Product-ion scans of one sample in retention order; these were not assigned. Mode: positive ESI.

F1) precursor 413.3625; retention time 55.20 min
m/z | 相対強度
:-: | :-:
56.9871 | 26
70.9460 | 18
73.9970 | 27
85.0890 | 27
101.1061 | 14
111.1410 | 26
115.0201 | 16
128.9751 | 20
170.9860 | 15
267.1460 | 18
300.9300 | 14
356.7320 | 19
357.8490 | 100
385.4700 | 16

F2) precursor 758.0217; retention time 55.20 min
m/z | 相対強度
:-: | :-:
184.0310 | 100
239.1090 | 8
299.0490 | 38
358.9280 | 22
384.7030 | 44
415.0350 | 12
426.8370 | 26
468.9181 | 18
483.8380 | 17
495.7371 | 8
510.9850 | 23
525.9060 | 23
537.9890 | 9
552.9050 | 44

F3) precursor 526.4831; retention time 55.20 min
m/z | 相対強度
:-: | :-:
89.0700 | 71
102.1260 | 63
104.1440 | 28
117.0420 | 31
133.1680 | 71
177.0971 | 56
327.1640 | 71
356.8380 | 34
373.0681 | 36
399.7800 | 29
400.4310 | 100
400.8900 | 81
442.8410 | 35
484.9541 | 40

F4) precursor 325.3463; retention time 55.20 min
m/z | 相対強度
:-: | :-:
56.9391 | 100
58.9111 | 24
68.9351 | 27
71.0080 | 28
82.9550 | 43
85.0930 | 35
95.1131 | 47
97.1110 | 46
104.9360 | 27
110.9650 | 28
134.8970 | 22
177.0580 | 21
269.0020 | 20
283.0910 | 24

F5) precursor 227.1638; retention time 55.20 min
m/z | 相対強度
:-: | :-:
54.9781 | 100
72.9641 | 17
83.0820 | 47
100.0780 | 5

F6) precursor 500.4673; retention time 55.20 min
m/z | 相対強度
:-: | :-:
59.0220 | 7
74.0291 | 100
75.0350 | 23
102.1330 | 8
103.1100 | 5
123.0720 | 7
158.8790 | 13
284.7480 | 10
357.0970 | 7
360.2831 | 5
381.2060 | 10
384.7450 | 10
403.6931 | 6
483.1950 | 7

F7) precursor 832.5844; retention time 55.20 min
m/z | 相対強度
:-: | :-:
147.0290 | 11
184.0560 | 100
220.9191 | 17
238.9941 | 13
299.1721 | 15
340.8890 | 6
355.1151 | 28
359.0920 | 9
414.9731 | 12
481.1960 | 6
561.5231 | 8
573.9840 | 7
649.5710 | 72
773.4901 | 28

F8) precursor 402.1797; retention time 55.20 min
m/z | 相対強度
:-: | :-:
56.9900 | 25
71.0141 | 79
148.9621 | 100
167.8600 | 29
221.8930 | 27
224.0051 | 66
226.0930 | 31
227.0800 | 48
227.9010 | 60
239.9460 | 31
241.1990 | 50
296.9560 | 24
298.0950 | 44
302.1070 | 25

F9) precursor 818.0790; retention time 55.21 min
m/z | 相対強度
:-: | :-:
184.0830 | 23
356.7310 | 53
384.8790 | 44
413.7830 | 13
426.6710 | 24
463.1270 | 13
468.8470 | 33
510.5950 | 24
521.7650 | 15
525.8010 | 39
526.9161 | 24
552.9780 | 100
584.8860 | 22
757.9840 | 31

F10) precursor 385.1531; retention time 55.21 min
m/z | 相対強度
:-: | :-:
73.0950 | 22
90.9830 | 21
149.0860 | 30
151.0451 | 21
166.9981 | 27
220.9200 | 21
223.0740 | 21
224.9350 | 66
227.0040 | 100
239.0551 | 33
241.0520 | 40
297.0221 | 22
300.9550 | 38
358.7881 | 61

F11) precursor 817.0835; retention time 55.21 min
m/z | 相対強度
:-: | :-:
184.1140 | 100
355.8151 | 16
383.9680 | 20
440.7580 | 16
441.8390 | 22
467.7761 | 40
509.9671 | 50
524.8721 | 42
526.0120 | 16
536.9250 | 17
552.1330 | 65
620.9150 | 28
632.8680 | 16
757.0031 | 35

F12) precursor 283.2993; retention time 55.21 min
m/z | 相対強度
:-: | :-:
54.9131 | 11
88.0760 | 37
142.0410 | 100

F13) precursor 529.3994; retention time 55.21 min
m/z | 相対強度
:-: | :-:
85.9420 | 5
102.1100 | 100
103.0240 | 23
184.0690 | 87
346.3381 | 3
511.4450 | 20

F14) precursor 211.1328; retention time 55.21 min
m/z | 相対強度
:-: | :-:
54.9380 | 43
56.9910 | 88
68.9530 | 35
71.0180 | 53
81.0551 | 43
91.0060 | 48
95.0441 | 72
105.0250 | 100
109.0990 | 50
123.0920 | 32
136.9790 | 38
149.0621 | 56
150.9410 | 36
155.0051 | 65

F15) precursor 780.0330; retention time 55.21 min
m/z | 相対強度
:-: | :-:
88.0740 | 100
102.0890 | 24
184.0921 | 30
424.7610 | 24
472.8781 | 22
499.8371 | 24
515.0150 | 26
518.9841 | 25
546.7600 | 33
550.9370 | 41
582.9210 | 31
597.4911 | 37
720.2261 | 43
721.5500 | 25

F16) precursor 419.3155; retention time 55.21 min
m/z | 相対強度
:-: | :-:
56.9290 | 69
71.0690 | 57
72.0350 | 24
85.0870 | 45
85.8771 | 11
121.0441 | 13
149.0000 | 53
150.0020 | 20
168.9351 | 11
171.1890 | 68
172.0680 | 100
301.1190 | 13
332.9870 | 17
393.3020 | 11

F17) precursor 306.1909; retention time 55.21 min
m/z | 相対強度
:-: | :-:
54.8990 | 10
72.9030 | 11
88.0741 | 64
99.0010 | 100
112.9770 | 11
121.1110 | 11
192.9671 | 8
217.9731 | 9
222.2651 | 8
227.1240 | 10
246.2860 | 8
271.1911 | 7
278.0540 | 8
289.0050 | 9

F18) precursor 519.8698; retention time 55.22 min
m/z | 相対強度
:-: | :-:
90.9390 | 12
149.1000 | 16
168.1980 | 14
299.0380 | 45
299.9720 | 38
300.3000 | 12
345.1550 | 19
415.8150 | 16
419.0560 | 15
459.7761 | 17
473.1820 | 15
477.9230 | 49
478.3040 | 14
495.7590 | 100

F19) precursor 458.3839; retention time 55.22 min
m/z | 相対強度
:-: | :-:
56.9440 | 19
74.0271 | 21
88.0431 | 100
101.9971 | 17
127.0211 | 68
153.0611 | 31
181.0550 | 64
185.1910 | 47
199.1120 | 27
203.0910 | 50
217.1020 | 18
308.3021 | 95
357.9560 | 17
358.6561 | 43

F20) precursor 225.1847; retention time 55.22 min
m/z | 相対強度
:-: | :-:
54.9301 | 89
56.9841 | 7
69.0090 | 9
78.9850 | 13
81.0480 | 39
95.1050 | 11
105.0080 | 100
109.0600 | 7
123.1260 | 4
137.0630 | 6
146.9680 | 13
164.9911 | 3
197.0920 | 3
207.0700 | 4

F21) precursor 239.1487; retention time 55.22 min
m/z | 相対強度
:-: | :-:
54.9821 | 41
56.9491 | 100
69.0840 | 57
71.0070 | 24
83.0650 | 61
91.0560 | 25
95.0910 | 26
97.1200 | 36
105.0970 | 39
109.1230 | 25
111.0460 | 35
121.0460 | 25
185.1360 | 44
223.1730 | 53

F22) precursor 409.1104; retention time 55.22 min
m/z | 相対強度
:-: | :-:
57.0340 | 6
73.9561 | 4
95.0581 | 5
123.0360 | 3
149.0850 | 4
229.0390 | 100
249.2420 | 3
271.0331 | 67
307.0261 | 4
338.3950 | 3
349.2310 | 4
352.8080 | 7
354.7220 | 7
391.3040 | 4

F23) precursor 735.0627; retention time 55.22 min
m/z | 相対強度
:-: | :-:
74.0140 | 50
102.1251 | 100
355.6941 | 25
358.8461 | 21
383.6520 | 19
467.7950 | 27
509.8740 | 49
524.6050 | 24
552.0140 | 55
552.6201 | 33
583.9860 | 26
619.1591 | 36
621.0670 | 18
658.1670 | 23

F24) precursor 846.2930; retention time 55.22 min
m/z | 相対強度
:-: | :-:
71.0491 | 22
149.0120 | 33
167.0471 | 29
184.0510 | 30
224.9790 | 100
239.0560 | 99
285.9320 | 44
295.1030 | 52
299.0620 | 97
369.2450 | 80
383.7501 | 22
549.4650 | 25
566.2040 | 22
575.4921 | 40

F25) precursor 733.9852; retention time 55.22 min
m/z | 相対強度
:-: | :-:
184.0560 | 100
381.8391 | 28
383.9571 | 34
458.2650 | 28
468.7970 | 50
481.1690 | 33
486.1351 | 31
507.8881 | 27
510.9481 | 63
549.8621 | 33
550.7660 | 32
617.0860 | 49
618.9401 | 40
655.8480 | 34

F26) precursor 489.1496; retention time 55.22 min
m/z | 相対強度
:-: | :-:
73.0300 | 27
74.1020 | 18
104.9610 | 100
122.9581 | 91
149.0601 | 30
243.2501 | 20
327.3651 | 25
376.9530 | 22
401.1100 | 52
403.7491 | 20
411.1850 | 78
418.9670 | 70
471.2231 | 27
471.6951 | 18

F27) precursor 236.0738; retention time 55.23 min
m/z | 相対強度
:-: | :-:
55.9781 | 11
56.9851 | 94
58.0281 | 39
59.0280 | 11
77.0310 | 16
94.9860 | 52
102.1420 | 17
104.0431 | 20
107.0200 | 7
141.0231 | 62
158.9411 | 8
179.1530 | 18
180.1450 | 70
219.0421 | 100

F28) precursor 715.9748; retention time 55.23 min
m/z | 相対強度
:-: | :-:
356.7010 | 28
384.7590 | 100
399.6790 | 26
426.7820 | 94
441.6801 | 34
468.8710 | 63
483.8751 | 46
510.9350 | 77
514.8030 | 37
521.8570 | 18
542.7830 | 23
563.9760 | 18
578.9590 | 61
605.9960 | 46

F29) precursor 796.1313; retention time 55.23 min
m/z | 相対強度
:-: | :-:
102.0180 | 100
184.0320 | 28
399.2841 | 5
468.7410 | 6
511.1250 | 5
525.3171 | 3
552.9910 | 22
585.0300 | 10
737.3150 | 5

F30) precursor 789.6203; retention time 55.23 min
m/z | 相対強度
:-: | :-:
86.0940 | 5
124.8340 | 3
184.0810 | 100
185.0460 | 22
186.0151 | 8

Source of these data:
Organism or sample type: Homo sapiens
MS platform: Orbitrap Eclipse
Method: MS/MS in quadrupole linear ion trap
Material: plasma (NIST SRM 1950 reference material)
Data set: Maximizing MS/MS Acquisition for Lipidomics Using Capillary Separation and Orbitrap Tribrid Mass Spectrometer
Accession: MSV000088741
